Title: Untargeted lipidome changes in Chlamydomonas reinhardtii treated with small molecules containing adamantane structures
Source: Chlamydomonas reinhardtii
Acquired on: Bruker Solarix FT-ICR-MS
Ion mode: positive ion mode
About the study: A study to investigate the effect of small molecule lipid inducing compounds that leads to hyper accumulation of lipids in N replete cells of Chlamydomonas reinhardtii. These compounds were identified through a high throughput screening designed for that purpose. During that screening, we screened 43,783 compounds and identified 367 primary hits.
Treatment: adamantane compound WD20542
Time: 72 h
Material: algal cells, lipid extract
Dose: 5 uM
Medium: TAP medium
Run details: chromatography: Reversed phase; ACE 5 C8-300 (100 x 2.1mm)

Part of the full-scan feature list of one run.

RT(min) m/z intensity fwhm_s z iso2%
24.70 1628.058 2.9e7 11 1 56
24.70 774.566 2.8e7 3 1 -
24.70 435.824 2.5e7 4 - -
24.71 1531.103 1.2e7 8 1 48
24.72 774.592 4.7e7 11 1 13
24.72 435.727 1.3e7 27 - -
24.73 871.210 1.4e7 8 - -
24.74 436.249 6.6e7 29 - -
24.74 874.532 1.7e7 26 - -
24.74 871.685 1.5e7 5 - -
24.74 1533.935 9.8e6 25 1 55
24.74 218.135 9.3e6 25 - -
24.75 435.813 2.8e7 7 - -
24.77 871.432 9.8e7 7 - -
24.81 1744.768 1.8e7 6 - -
24.82 1745.054 6.9e7 19 1 8
24.82 436.267 6.6e7 23 - -
24.82 290.531 6.5e7 13 - -
24.82 290.525 4.4e7 12 - -
24.82 218.140 1.1e7 23 - -
24.83 1741.743 5.5e7 15 1 -
24.83 1743.706 3.9e7 9 - -
24.83 870.909 2.5e7 16 1 -
24.83 873.337 1.6e7 27 1 -
24.83 1742.264 1.1e7 17 - -
24.83 873.436 9.5e6 4 1 -
24.84 1742.461 3.9e7 20 1 31
24.84 435.808 3.7e7 9 - -
24.84 1741.138 1.6e7 17 3 -
24.84 436.231 1.1e7 25 2 -
24.85 871.508 1.6e9 19 - -
24.85 872.479 3.6e8 24 - -
24.85 435.770 1.7e8 23 - -
24.85 435.793 8.1e7 12 - -
24.85 436.749 2.0e7 29 - -
24.85 874.477 1.9e7 24 - -
24.85 290.850 1.6e7 22 3 -
24.85 871.716 1.3e7 9 - -
24.85 290.858 1.2e7 20 - -
24.85 870.982 1.2e7 14 - -
